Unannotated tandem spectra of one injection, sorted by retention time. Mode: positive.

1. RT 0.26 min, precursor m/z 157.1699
98.975 (18), 101.058 (5), 102.093 (15), 106.994 (24), 111.984 (4), 133.978 (36), 134.975 (11), 134.999 (13), 139.117 (9), 140.140 (20), 142.983 (22), 150.972 (14), 157.169 (100)

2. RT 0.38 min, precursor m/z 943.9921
115.033 (8), 227.123 (14), 269.105 (7), 305.245 (10), 313.846 (5), 398.246 (6), 455.409 (10), 509.101 (4), 593.176 (8), 628.928 (8), 647.039 (7), 677.975 (6), 749.003 (10), 846.344 (8), 853.177 (9), 943.999 (100)

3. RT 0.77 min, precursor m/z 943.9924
163.033 (11), 418.999 (11), 487.103 (9), 541.913 (6), 580.406 (8), 680.913 (10), 711.997 (7), 726.946 (11), 767.775 (10), 780.787 (10), 792.467 (12), 804.927 (8), 943.992 (100)

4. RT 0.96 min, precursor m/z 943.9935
301.208 (9), 325.204 (7), 335.240 (7), 445.197 (7), 488.194 (14), 508.925 (9), 520.965 (11), 637.202 (8), 667.082 (9), 693.022 (5), 742.739 (6), 755.225 (6), 767.286 (7), 773.042 (8), 795.402 (8), 805.280 (7), 921.202 (4), 941.111 (9), 943.990 (100)

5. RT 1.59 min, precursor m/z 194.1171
135.041 (23), 149.059 (4), 167.069 (5), 177.113 (8), 194.115 (100)

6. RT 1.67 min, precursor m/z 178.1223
91.054 (4), 99.005 (7), 119.030 (4), 119.050 (12), 161.013 (5), 161.133 (5), 163.091 (4), 178.120 (100)

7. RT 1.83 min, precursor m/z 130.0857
102.093 (17), 130.086 (100)

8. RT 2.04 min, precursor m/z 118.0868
117.137 (6), 117.356 (5), 118.043 (16), 118.085 (100)

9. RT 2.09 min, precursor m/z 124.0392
123.093 (11), 124.039 (100), 124.088 (19)

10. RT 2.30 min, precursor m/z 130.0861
86.099 (9), 130.086 (100)

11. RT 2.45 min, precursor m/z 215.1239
132.958 (7), 155.029 (9), 171.119 (11), 193.134 (9), 198.976 (11), 199.043 (9), 215.125 (100)

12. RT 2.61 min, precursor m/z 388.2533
89.062 (32), 133.085 (34), 149.014 (10), 173.080 (12), 177.107 (13), 185.098 (14), 205.187 (6), 245.880 (7), 260.970 (9), 276.931 (9), 280.147 (8), 305.942 (9), 346.909 (5), 371.227 (100), 372.226 (26), 374.800 (11)

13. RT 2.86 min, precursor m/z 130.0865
88.954 (6), 113.963 (3), 130.088 (100)

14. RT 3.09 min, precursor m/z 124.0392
115.946 (7), 124.040 (100)

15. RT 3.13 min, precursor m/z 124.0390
79.057 (11), 100.033 (11), 105.035 (9), 124.037 (100)

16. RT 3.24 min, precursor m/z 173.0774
101.981 (5), 131.996 (4), 133.051 (8), 148.999 (8), 149.963 (4), 150.014 (13), 151.022 (7), 167.953 (5), 173.077 (100)

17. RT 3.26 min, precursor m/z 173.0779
86.098 (9), 102.975 (8), 131.069 (7), 150.012 (27), 157.124 (10), 173.076 (100)

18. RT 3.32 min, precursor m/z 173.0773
88.013 (8), 111.121 (8), 131.009 (17), 132.006 (12), 154.963 (12), 157.122 (12), 162.995 (7), 173.077 (100)

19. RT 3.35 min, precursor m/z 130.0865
84.081 (10), 102.094 (18), 116.004 (6), 118.021 (11), 130.084 (100)

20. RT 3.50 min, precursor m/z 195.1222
81.071 (19), 89.054 (19), 135.040 (21), 137.050 (22), 153.062 (19), 154.120 (16), 161.085 (28), 177.126 (17), 180.127 (14), 190.963 (22), 195.123 (100)

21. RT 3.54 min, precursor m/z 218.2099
89.078 (4), 97.105 (4), 106.027 (6), 121.103 (4), 123.084 (6), 129.975 (3), 150.010 (5), 157.082 (6), 157.156 (3), 200.201 (8), 202.154 (4), 218.214 (100)

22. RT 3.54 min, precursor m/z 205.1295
87.045 (5), 172.080 (7), 177.026 (7), 178.121 (11), 196.132 (6), 205.127 (100)

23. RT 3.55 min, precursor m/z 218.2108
111.046 (12), 114.986 (9), 119.018 (8), 149.014 (9), 149.089 (10), 152.042 (6), 152.068 (6), 154.941 (9), 173.076 (7), 195.013 (9), 201.143 (9), 218.211 (100)

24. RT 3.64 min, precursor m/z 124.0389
123.053 (8), 123.119 (8), 124.040 (100), 124.064 (5), 124.086 (50)

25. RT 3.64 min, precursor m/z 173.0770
91.019 (11), 112.982 (17), 127.111 (31), 130.083 (18), 131.935 (15), 132.001 (22), 133.968 (22), 136.067 (19), 139.017 (32), 139.114 (19), 145.071 (25), 150.013 (41), 150.079 (26), 153.094 (18), 157.122 (17), 159.079 (19), 161.081 (39), 173.080 (100)

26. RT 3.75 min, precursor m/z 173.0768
80.974 (7), 120.983 (9), 122.020 (8), 132.004 (7), 133.924 (8), 149.009 (15), 150.013 (34), 155.101 (7), 162.195 (13), 173.077 (100)

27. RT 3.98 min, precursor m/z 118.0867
93.038 (10), 118.087 (100)

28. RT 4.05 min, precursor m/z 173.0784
100.075 (9), 131.084 (6), 132.001 (13), 142.020 (7), 150.015 (15), 155.977 (9), 160.955 (9), 163.079 (8), 173.078 (100)

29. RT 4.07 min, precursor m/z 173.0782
84.047 (9), 84.959 (10), 97.105 (13), 104.013 (11), 131.089 (9), 132.891 (8), 132.963 (7), 139.022 (10), 139.112 (8), 149.993 (7), 150.013 (25), 167.021 (12), 173.075 (100)

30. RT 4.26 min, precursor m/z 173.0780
109.959 (9), 111.118 (9), 131.928 (10), 132.081 (11), 140.054 (11), 145.048 (9), 150.010 (33), 152.009 (10), 156.973 (11), 157.127 (10), 167.953 (9), 168.023 (10), 170.060 (20), 173.080 (100)

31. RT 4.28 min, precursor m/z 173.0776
97.103 (15), 108.050 (7), 131.999 (8), 141.036 (17), 150.012 (13), 167.022 (4), 173.077 (100)

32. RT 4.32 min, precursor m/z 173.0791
109.100 (9), 117.069 (7), 132.007 (15), 132.062 (9), 133.107 (10), 149.940 (13), 150.014 (8), 151.020 (12), 173.076 (100)

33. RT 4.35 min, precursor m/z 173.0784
85.087 (9), 101.061 (11), 111.115 (8), 132.006 (24), 139.109 (16), 145.009 (7), 145.990 (9), 149.039 (10), 149.940 (30), 150.018 (40), 156.054 (7), 156.111 (11), 157.117 (14), 161.071 (12), 173.078 (100)

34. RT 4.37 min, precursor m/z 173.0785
86.097 (9), 119.085 (8), 150.011 (17), 157.118 (10), 161.064 (10), 168.023 (8), 173.077 (100)

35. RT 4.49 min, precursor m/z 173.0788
125.965 (7), 126.971 (6), 131.089 (7), 149.003 (9), 150.014 (25), 173.078 (100)

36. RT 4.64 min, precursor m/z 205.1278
87.045 (10), 91.057 (11), 140.003 (9), 148.081 (10), 163.113 (10), 168.067 (14), 171.170 (11), 176.020 (6), 181.000 (7), 187.077 (16), 187.116 (14), 198.992 (9), 199.046 (8), 205.126 (100)

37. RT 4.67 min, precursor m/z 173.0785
130.966 (5), 131.091 (11), 131.976 (6), 132.005 (20), 132.955 (6), 132.992 (11), 133.083 (6), 139.003 (8), 149.011 (9), 152.079 (8), 173.077 (100)

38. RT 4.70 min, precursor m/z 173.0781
109.098 (6), 113.090 (4), 120.091 (5), 122.020 (5), 131.931 (7), 132.075 (9), 150.013 (30), 161.067 (7), 167.024 (4), 167.959 (6), 173.078 (100)

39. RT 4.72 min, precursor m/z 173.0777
81.033 (12), 99.004 (9), 132.008 (6), 132.102 (12), 133.005 (7), 149.007 (12), 149.938 (10), 151.017 (8), 154.970 (8), 157.125 (12), 160.996 (11), 173.078 (100)

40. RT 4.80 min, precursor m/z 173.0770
126.094 (4), 127.113 (4), 131.091 (4), 143.989 (4), 150.013 (15), 151.015 (4), 155.105 (5), 157.109 (6), 173.078 (100)

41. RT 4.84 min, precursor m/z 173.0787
84.962 (7), 108.988 (5), 131.064 (8), 141.040 (7), 150.015 (15), 157.120 (8), 173.078 (100)

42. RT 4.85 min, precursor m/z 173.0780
98.019 (12), 109.097 (14), 125.009 (10), 128.111 (13), 130.977 (6), 131.001 (9), 132.003 (9), 132.044 (5), 139.016 (8), 149.989 (13), 150.015 (20), 154.937 (10), 162.035 (7), 173.078 (100)

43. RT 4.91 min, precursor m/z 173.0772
79.022 (7), 125.989 (10), 131.923 (5), 131.966 (7), 132.002 (7), 148.952 (11), 150.018 (19), 154.926 (6), 155.003 (5), 161.065 (7), 173.077 (100)

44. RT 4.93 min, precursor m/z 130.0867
83.054 (11), 84.080 (19), 85.084 (7), 111.117 (7), 118.013 (12), 125.006 (8), 130.088 (100)

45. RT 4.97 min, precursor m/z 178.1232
75.046 (10), 119.056 (8), 119.089 (13), 127.112 (6), 132.905 (6), 150.022 (11), 153.093 (8), 159.082 (8), 174.003 (12), 178.120 (100)

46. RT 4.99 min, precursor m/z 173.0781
84.959 (12), 124.023 (11), 130.061 (8), 139.107 (15), 149.942 (9), 150.011 (16), 155.979 (9), 160.086 (12), 168.019 (9), 173.077 (100)

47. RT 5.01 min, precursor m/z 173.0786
122.015 (5), 146.988 (10), 150.013 (24), 155.973 (5), 157.121 (6), 173.078 (100)

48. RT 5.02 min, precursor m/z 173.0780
88.042 (9), 131.927 (6), 131.994 (11), 150.013 (26), 150.988 (5), 173.077 (100)

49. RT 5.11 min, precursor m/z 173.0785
84.959 (6), 121.010 (6), 126.098 (7), 131.916 (5), 132.005 (6), 150.013 (29), 154.940 (5), 157.121 (9), 173.079 (100)

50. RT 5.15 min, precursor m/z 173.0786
131.033 (8), 137.093 (4), 148.999 (6), 149.973 (4), 150.013 (14), 157.123 (4), 161.085 (3), 173.079 (100)

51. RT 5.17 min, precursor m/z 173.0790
84.960 (5), 125.984 (5), 132.003 (9), 137.058 (5), 139.110 (7), 149.937 (5), 150.011 (21), 157.081 (4), 173.079 (100)

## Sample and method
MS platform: maXis
Study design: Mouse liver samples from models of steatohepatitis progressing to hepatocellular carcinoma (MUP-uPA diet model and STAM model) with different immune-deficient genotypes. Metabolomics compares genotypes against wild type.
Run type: blank
Data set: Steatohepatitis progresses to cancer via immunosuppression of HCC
